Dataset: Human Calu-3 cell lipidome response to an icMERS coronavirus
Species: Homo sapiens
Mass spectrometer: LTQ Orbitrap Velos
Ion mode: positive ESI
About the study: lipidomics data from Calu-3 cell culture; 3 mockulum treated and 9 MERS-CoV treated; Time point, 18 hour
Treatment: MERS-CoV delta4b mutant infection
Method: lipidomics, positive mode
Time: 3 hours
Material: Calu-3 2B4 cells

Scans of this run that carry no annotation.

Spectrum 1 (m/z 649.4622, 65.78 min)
strong (>30%): 441.3471 442.3371 443.3264 593.4564
medium (5-30%): 348.2248 385.2339 386.2764 592.4556 631.5899
weak (<5%): 291.0310 292.0478 329.2115 330.2139 347.2574 349.2920 379.4081 387.2554 480.3307 481.4028 537.4865 589.5474 591.6263 632.5466

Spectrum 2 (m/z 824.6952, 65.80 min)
strong (>30%): 549.5278 765.6548
medium (5-30%): 525.4689 551.4920 553.4852 579.5015 806.7163 807.6423
weak (<5%): 184.0036 550.7691 619.6511 641.7438 683.6719 781.6991

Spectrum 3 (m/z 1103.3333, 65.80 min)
strong (>30%): 237.0791 238.0797
medium (5-30%): 223.0635 239.0756 311.0976
weak (<5%): 149.0446 163.0604 207.0322 207.0685 208.0690 209.0648 221.0838 224.0638 225.0439 240.0769 281.0504 299.0611 312.0986 313.0956

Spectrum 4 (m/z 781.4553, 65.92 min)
strong (>30%): 389.4075 407.4306
medium (5-30%): 340.0040 763.7725 764.5471
weak (<5%): 263.3257 277.3179 291.3254 319.3876 333.3761 762.3152

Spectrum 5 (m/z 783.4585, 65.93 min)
strong (>30%): 389.4539 390.4251 407.4567 408.4882 409.4664 723.5673 724.6782 766.5231
medium (5-30%): 340.0150 341.0496 342.0577 599.6956 765.6017
weak (<5%): 181.2098 184.0778 194.9145 197.0418 277.3397 293.3456 295.2980 319.9114 406.3333 546.7747 600.7274 659.7632 739.7251 741.0167 764.3671

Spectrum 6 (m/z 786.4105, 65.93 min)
strong (>30%): 184.0730
medium (5-30%): 339.2890 395.3513 786.4131
weak (<5%): 95.0851 124.9994 185.0764 294.3135 313.2738 367.3199 392.2917 423.3840 448.3555

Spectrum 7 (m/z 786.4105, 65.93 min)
strong (>30%): 786.4066
medium (5-30%): 183.9858 392.3109 395.4240 420.3453 448.3726 768.7057
weak (<5%): 294.3510 339.2897 364.2633 367.3960 390.3057 391.6829 393.3258 408.4946 423.3260 451.5295 474.3968 476.4940 645.5421 725.5121 726.6172 727.5620 743.6633 750.6280 767.8278 769.7183

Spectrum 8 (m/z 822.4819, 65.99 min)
strong (>30%): 183.9868 763.7296 779.6832
medium (5-30%): 462.4622 548.5580 549.4824 637.6414 681.7602 698.7070 724.6770 762.7438 804.7953
weak (<5%): 361.3406 521.3705 523.5670 535.5447 536.6012 551.6064 563.6195 639.7377 642.7516 659.7194 764.9412 765.6704 786.9178 803.9735 805.7728 808.1479

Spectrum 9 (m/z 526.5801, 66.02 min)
strong (>30%): 507.7755
weak (<5%): 508.7109

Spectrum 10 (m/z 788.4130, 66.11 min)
strong (>30%): 184.0730
medium (5-30%): 788.4164
weak (<5%): 185.0760

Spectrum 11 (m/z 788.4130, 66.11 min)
strong (>30%): 183.9833 647.6623
medium (5-30%): 603.5811 769.8215 770.8534
weak (<5%): 184.9681 339.3190 392.3270 393.4052 394.3999 395.3776 396.4179 448.4614 449.5300 524.5225 690.6210 726.7353 729.6595

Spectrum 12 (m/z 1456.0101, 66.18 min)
strong (>30%): 601.6545 602.6738 603.7325 852.7195 879.7290 881.6418 1438.0272
medium (5-30%): 567.3353 577.5906 579.3291 605.6719 849.7007 851.7065 854.6644 862.5640 863.6288 865.7177 875.6365 876.5881 877.6924 883.9196 889.5911 1099.1559 1139.1174 1158.1886 1173.8911 1395.9648 1396.6652

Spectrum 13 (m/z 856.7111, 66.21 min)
strong (>30%): 183.9890
medium (5-30%): 715.7354
weak (<5%): 185.0098 592.5542 673.8721 796.7332 797.7098 813.7039 837.9344 838.8383

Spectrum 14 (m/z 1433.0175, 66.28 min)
strong (>30%): 849.8057 857.4951 858.6813 859.6920 871.6591 885.7345 1414.5413 1415.4794
medium (5-30%): 575.6705 822.7258 853.6326 870.8850 872.6182 874.7765 899.9189 1085.0493 1161.2930 1187.1671 1305.0925 1338.5304 1343.5028 1367.7284 1372.2528 1374.2936 1389.1694 1396.5634 1397.3419 1416.3434

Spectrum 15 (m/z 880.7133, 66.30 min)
strong (>30%): 183.9793 739.7654 820.7482 821.7195
medium (5-30%): 697.7808 819.7260 862.8843
weak (<5%): 185.0233 278.9965 283.2389 592.6035 599.5179 607.6377 623.6958 674.7527 675.8212 696.7514 739.0473 793.6121 798.7609 822.7118 837.7953 844.8749 861.9944 863.8342

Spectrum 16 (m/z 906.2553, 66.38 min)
strong (>30%): 149.0448 184.0732 221.0843 281.0509 341.0175 355.0696 359.0283 429.0883
medium (5-30%): 147.0655 185.0769 207.0321 225.0427 239.0949 266.9987 285.0096 295.1031 299.0613 326.9650 344.9761 400.9841 415.0367
weak (<5%): 124.9997 167.0553 209.0117 324.9862 418.9953 475.0034 489.0554

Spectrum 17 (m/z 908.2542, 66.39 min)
strong (>30%): 149.0448 184.0731 221.0842 225.0428 281.0510 299.0614 341.0174 342.0184 343.0154 355.0697 356.0700 357.0676 359.0284 429.0882
medium (5-30%): 147.0655 207.0322 222.0849 223.0804 239.0950 266.9988 282.0515 283.0483 285.0094 360.0284 361.0256 400.9841 415.0361 431.0864

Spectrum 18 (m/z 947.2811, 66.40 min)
strong (>30%): 865.9421 887.8394 928.9783 929.9167
medium (5-30%): 268.2842 311.3250 518.6246 640.3146 663.5827 666.7272 679.7975 748.9753 752.5698 772.8415 775.6985 824.0645 825.1215 863.0895 864.8220 871.8976 878.9175 884.9437 886.7668 888.8424 889.5903 902.9803 911.0286 912.2648

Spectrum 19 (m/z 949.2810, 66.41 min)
strong (>30%): 583.6144 603.3891 789.5397 850.9818 864.8286 866.8005 867.8326 875.5844 886.9584 890.0127 930.8666 931.7670 940.8897
medium (5-30%): 542.5956 550.5728 572.4357 645.9593 659.7725 675.5245 784.7150 809.8328 863.7249 872.9648 876.8046 888.8220 890.9877 913.8242 919.4951

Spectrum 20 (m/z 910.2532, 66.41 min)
strong (>30%): 147.0655 149.0447 151.0414 221.0842 222.0846 223.0805 225.0426 281.0507 282.0516 283.0480 285.0093 287.0067 299.0609 341.0169 342.0178 343.0152 355.0689 357.0670 359.0286 361.0258
medium (5-30%): 207.0320 227.0390 266.9989 301.0591 344.0149 356.0699 360.0284 402.9820

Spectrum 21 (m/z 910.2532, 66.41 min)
strong (>30%): 355.0509 357.0601 429.0917 430.1002 431.1007 432.0968 433.0898
medium (5-30%): 266.9437 268.9305 281.0257 282.0035 283.0845 341.0117 342.0114 343.0298 343.9893 344.9919 356.0510 358.0446 359.0256 505.1445 893.2043
weak (<5%): 267.9622 284.9835 326.9835 506.2802 507.2452 892.0054

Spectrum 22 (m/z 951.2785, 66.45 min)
strong (>30%): 865.8139 866.7273 892.8723 932.9415 933.8833
medium (5-30%): 329.3608 341.2194 403.3895 476.5181 568.4562 576.4050 586.5377 616.9067 646.5828 667.6245 768.6207 796.6385 807.9987 829.7908 868.9126 890.5846 891.8134 893.8349 895.0590 905.8925 907.2123 918.9363 934.8086

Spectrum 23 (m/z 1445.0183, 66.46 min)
strong (>30%): 853.5199 871.4814 897.4648
medium (5-30%): 575.5140 827.5061 843.4165 844.7533 845.5580 849.5814 850.5104 851.6388 852.4968 854.4458 870.5994 877.5215 878.5240 879.5343 880.6093 881.4746 899.6155 1187.8079 1191.8514 1385.0725 1426.5874 1427.3375
weak (<5%): 1146.1367 1162.5720 1428.1277

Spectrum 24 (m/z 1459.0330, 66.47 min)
strong (>30%): 871.4406 1248.1012 1322.1296 1335.3584 1336.2056 1410.1243
medium (5-30%): 575.5884 589.7207 853.6024 857.6228 858.7290 867.5387 883.3922 884.4939 885.5558 897.6958 1160.0654 1233.9907 1262.2024 1321.4358 1352.1451 1409.1086 1423.6479 1424.2975 1425.3066 1426.1859 1440.4913 1441.2432

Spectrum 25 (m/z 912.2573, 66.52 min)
strong (>30%): 343.0359 357.1077 358.0831 359.0794 430.1917 431.1759 432.1655 433.1494 434.1387
medium (5-30%): 267.0051 268.9800 281.0542 283.0506 284.0916 341.0524 342.0352 344.0364 345.0288 355.1247 356.1245 360.1717 361.0887 429.1619 435.1420 506.2430 853.8986 893.9468 895.0551

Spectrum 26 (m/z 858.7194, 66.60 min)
strong (>30%): 184.0052
medium (5-30%): 184.9997 186.0035 840.9182
weak (<5%): 593.5449 594.6063 602.5325 673.6362 675.7806 717.8193 771.6534 798.8833 799.7657 815.8472 839.9817 841.8116

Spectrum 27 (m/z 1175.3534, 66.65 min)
strong (>30%): 237.0790
medium (5-30%): 97.9491 184.0727 238.0792 238.1818 239.0749 284.7589 343.1876 420.5099 468.5143 740.9044 820.8253 948.6602 1072.7379 1085.5835
weak (<5%): 148.9843 156.0034 181.1725

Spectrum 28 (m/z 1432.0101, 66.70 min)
strong (>30%): 575.5303 604.7288 857.5974 1121.9327 1413.3981 1414.2711
medium (5-30%): 554.6110 577.6217 603.7440 605.6179 849.2949 852.7197 853.5885 881.9978 885.8895 1030.6613 1087.2991 1125.8779 1218.3876 1244.8176 1278.0668 1296.2039 1329.6561 1368.2793 1372.4343 1379.3269 1387.3636 1389.4691

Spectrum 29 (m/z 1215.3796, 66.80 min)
strong (>30%): 1198.2572 1199.1177
medium (5-30%): 492.5165 563.4758 597.1665 606.6047 611.6430 629.7733 634.6134 640.4803 756.4871 878.8495 960.5377 966.0844 1013.7654 1027.3523 1047.6230 1049.7480 1077.6462 1086.2925 1100.7898 1142.4949 1156.1135 1157.3438 1172.8009 1180.0955 1181.0999 1200.2379

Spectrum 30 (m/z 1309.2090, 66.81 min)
strong (>30%): 1189.1282 1277.0686
medium (5-30%): 1101.0537 1115.1948 1188.3033 1293.1814
weak (<5%): 1027.1062 1100.2128 1113.2043 1114.1488 1187.1801 1189.9417 1203.2476 1277.8715 1292.1829
